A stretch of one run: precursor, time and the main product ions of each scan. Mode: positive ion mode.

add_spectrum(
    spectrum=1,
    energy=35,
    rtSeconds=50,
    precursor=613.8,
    mz=[407.1, 285.4, 528.9],
    h=[100, 64, 45]
)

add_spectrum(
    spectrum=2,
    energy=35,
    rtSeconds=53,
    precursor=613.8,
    mz=[461.5],
    h=[100]
)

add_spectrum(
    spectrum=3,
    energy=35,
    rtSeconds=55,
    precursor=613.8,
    mz=[425.0, 309.0],
    h=[100, 51]
)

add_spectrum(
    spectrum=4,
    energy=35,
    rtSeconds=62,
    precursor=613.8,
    mz=[591.9],
    h=[100]
)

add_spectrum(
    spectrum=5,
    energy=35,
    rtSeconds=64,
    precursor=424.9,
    mz=[348.6, 367.8, 350.8],
    h=[100, 52, 35]
)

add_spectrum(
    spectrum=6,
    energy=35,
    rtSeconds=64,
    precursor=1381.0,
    mz=[1107.9, 970.5],
    h=[100, 44]
)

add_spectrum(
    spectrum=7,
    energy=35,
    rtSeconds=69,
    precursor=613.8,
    mz=[536.9],
    h=[100]
)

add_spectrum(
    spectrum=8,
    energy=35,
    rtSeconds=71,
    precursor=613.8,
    mz=[440.9],
    h=[100]
)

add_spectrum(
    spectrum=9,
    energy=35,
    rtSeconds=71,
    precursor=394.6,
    mz=[232.4, 249.4, 374.2],
    h=[100, 74, 21]
)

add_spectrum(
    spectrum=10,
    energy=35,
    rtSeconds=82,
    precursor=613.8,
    mz=[558.1, 540.7, 296.5],
    h=[100, 41, 19]
)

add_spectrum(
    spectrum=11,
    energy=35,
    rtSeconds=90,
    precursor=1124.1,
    mz=[1000.2, 648.6],
    h=[100, 25]
)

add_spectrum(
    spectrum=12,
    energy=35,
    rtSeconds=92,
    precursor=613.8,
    mz=[265.5, 584.2, 174.1, 592.8],
    h=[100, 80, 65, 39]
)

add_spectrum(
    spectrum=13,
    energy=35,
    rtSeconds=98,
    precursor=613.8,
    mz=[508.0],
    h=[100]
)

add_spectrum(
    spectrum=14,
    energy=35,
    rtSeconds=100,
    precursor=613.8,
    mz=[466.4],
    h=[100]
)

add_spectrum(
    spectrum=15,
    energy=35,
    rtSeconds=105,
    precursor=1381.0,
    mz=[1176.8, 1270.6],
    h=[100, 57]
)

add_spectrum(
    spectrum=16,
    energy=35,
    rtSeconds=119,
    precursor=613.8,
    mz=[592.7],
    h=[100]
)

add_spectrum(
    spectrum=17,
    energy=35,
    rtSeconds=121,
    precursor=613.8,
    mz=[480.3],
    h=[100]
)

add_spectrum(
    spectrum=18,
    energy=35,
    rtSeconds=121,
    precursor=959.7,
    mz=[444.1, 837.6],
    h=[100, 67]
)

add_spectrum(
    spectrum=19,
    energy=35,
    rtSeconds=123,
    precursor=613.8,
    mz=[393.5, 334.7],
    h=[100, 62]
)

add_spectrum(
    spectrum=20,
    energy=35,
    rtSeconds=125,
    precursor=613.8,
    mz=[292.6],
    h=[100]
)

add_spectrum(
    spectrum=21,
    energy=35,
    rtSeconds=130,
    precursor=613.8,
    mz=[437.9],
    h=[100]
)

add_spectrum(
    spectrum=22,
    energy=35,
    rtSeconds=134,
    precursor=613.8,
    mz=[333.9],
    h=[100]
)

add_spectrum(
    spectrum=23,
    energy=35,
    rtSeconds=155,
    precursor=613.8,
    mz=[512.3],
    h=[100]
)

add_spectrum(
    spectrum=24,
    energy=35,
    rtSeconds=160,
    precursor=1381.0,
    mz=[1098.4],
    h=[100]
)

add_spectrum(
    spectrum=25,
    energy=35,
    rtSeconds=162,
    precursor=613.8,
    mz=[446.5],
    h=[100]
)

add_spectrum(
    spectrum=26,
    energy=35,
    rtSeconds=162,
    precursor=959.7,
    mz=[648.7],
    h=[100]
)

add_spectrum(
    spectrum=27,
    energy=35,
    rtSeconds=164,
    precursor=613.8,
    mz=[326.4, 409.9, 280.8],
    h=[100, 23, 21]
)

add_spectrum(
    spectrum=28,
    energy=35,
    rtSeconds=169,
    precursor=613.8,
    mz=[365.5],
    h=[100]
)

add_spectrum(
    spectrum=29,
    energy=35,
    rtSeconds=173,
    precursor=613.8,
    mz=[573.6, 593.6],
    h=[100, 84]
)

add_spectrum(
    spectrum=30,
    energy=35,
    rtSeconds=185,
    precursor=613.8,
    mz=[611.3],
    h=[100]
)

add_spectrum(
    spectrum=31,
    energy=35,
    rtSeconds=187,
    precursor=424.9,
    mz=[135.0],
    h=[100]
)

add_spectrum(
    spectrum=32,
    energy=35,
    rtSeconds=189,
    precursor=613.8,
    mz=[569.9],
    h=[100]
)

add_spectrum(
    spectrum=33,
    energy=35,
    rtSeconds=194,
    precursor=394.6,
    mz=[271.0],
    h=[100]
)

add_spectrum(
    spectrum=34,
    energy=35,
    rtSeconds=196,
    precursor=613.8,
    mz=[251.5],
    h=[100]
)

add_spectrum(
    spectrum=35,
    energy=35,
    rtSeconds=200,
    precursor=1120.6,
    mz=[422.7, 981.4, 384.3],
    h=[100, 68, 58]
)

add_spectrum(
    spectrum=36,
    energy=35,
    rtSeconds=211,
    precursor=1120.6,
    mz=[1118.1, 1019.6, 908.8],
    h=[100, 68, 28]
)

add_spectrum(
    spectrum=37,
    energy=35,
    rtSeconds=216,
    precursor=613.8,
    mz=[196.5, 456.3, 399.8],
    h=[100, 71, 67]
)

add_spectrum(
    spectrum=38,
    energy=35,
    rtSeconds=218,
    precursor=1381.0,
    mz=[1145.7],
    h=[100]
)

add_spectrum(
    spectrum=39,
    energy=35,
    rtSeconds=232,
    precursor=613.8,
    mz=[260.9],
    h=[100]
)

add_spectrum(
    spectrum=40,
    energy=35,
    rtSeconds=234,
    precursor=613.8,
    mz=[466.7],
    h=[100]
)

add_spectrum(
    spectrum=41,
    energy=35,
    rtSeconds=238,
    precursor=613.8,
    mz=[379.5],
    h=[100]
)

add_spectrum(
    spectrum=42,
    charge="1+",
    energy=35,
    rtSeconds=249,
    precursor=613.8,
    mz=[453.4],
    h=[100]
)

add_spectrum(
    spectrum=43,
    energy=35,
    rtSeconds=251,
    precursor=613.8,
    mz=[612.2],
    h=[100]
)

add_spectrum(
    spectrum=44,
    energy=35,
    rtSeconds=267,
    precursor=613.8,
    mz=[383.1],
    h=[100]
)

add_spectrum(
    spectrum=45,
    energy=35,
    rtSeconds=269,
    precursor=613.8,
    mz=[387.9, 418.2, 591.2, 529.5],
    h=[100, 96, 45, 19]
)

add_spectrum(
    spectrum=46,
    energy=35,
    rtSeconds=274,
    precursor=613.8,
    mz=[409.4],
    h=[100]
)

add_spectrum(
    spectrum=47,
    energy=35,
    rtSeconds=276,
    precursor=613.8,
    mz=[578.2],
    h=[100]
)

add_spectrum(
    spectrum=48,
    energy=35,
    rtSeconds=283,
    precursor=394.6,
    mz=[355.2],
    h=[100]
)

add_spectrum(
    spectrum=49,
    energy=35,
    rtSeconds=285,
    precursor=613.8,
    mz=[357.7],
    h=[100]
)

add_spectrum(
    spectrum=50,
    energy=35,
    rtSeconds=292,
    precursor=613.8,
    mz=[368.5],
    h=[100]
)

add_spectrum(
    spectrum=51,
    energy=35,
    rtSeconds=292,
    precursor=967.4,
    mz=[412.4],
    h=[100]
)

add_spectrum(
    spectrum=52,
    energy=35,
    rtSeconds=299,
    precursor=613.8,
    mz=[505.2],
    h=[100]
)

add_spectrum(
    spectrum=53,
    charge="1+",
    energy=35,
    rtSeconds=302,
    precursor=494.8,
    mz=[453.9, 471.6, 470.8, 463.3],
    h=[100, 6, 3, 3]
)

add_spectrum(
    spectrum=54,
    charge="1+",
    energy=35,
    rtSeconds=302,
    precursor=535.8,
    mz=[526.8, 520.7, 474.8, 369.2, 284.6, 491.2, 229.5, 494.2, 289.5, 319.5, 471.0, 506.9, 492.2, 473.6, 512.6, 269.5, 313.3, 363.5, 489.8],
    h=[100, 91, 80, 65, 58, 57, 41, 36, 35, 28, 26, 26, 25, 24, 22, 22, 17, 14, 12]
)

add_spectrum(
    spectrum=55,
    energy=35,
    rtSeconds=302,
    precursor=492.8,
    mz=[451.9, 469.4, 484.1, 447.2, 296.1, 446.3, 472.1, 475.4, 474.6, 351.2, 344.3, 464.3, 380.3, 428.2, 191.1, 439.1, 468.4, 470.5],
    h=[100, 13, 7, 7, 5, 5, 4, 4, 3, 3, 3, 2, 2, 2, 2, 2, 2, 2]
)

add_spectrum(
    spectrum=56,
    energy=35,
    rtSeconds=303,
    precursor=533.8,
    mz=[492.6, 519.7, 471.5, 313.1, 490.3, 472.2, 513.3, 504.0, 444.3, 230.2, 383.1, 516.3, 350.4, 451.6, 510.4],
    h=[100, 26, 24, 23, 23, 17, 14, 13, 12, 11, 10, 10, 10, 8, 5]
)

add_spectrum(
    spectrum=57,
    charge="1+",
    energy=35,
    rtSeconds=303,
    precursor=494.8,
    mz=[454.9, 453.9, 472.2, 472.9],
    h=[100, 14, 7, 2]
)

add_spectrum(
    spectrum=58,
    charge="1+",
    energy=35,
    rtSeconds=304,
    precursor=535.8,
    mz=[536.1, 313.1],
    h=[100, 36]
)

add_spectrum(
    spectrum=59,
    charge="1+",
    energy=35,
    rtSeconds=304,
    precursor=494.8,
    mz=[453.9, 471.0, 471.6, 342.2, 476.4],
    h=[100, 5, 4, 3, 3]
)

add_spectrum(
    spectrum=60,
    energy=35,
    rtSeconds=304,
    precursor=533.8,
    mz=[505.2, 491.4, 512.9, 492.9, 263.3, 506.5, 492.1, 284.2, 213.1, 517.1, 327.2, 515.5, 211.1, 462.9, 415.7],
    h=[100, 89, 61, 58, 51, 49, 41, 26, 23, 23, 23, 20, 18, 16, 15]
)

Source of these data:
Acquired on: LTQ-FT (Thermo Fisher Scientific)
Sample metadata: a blank or control run
Data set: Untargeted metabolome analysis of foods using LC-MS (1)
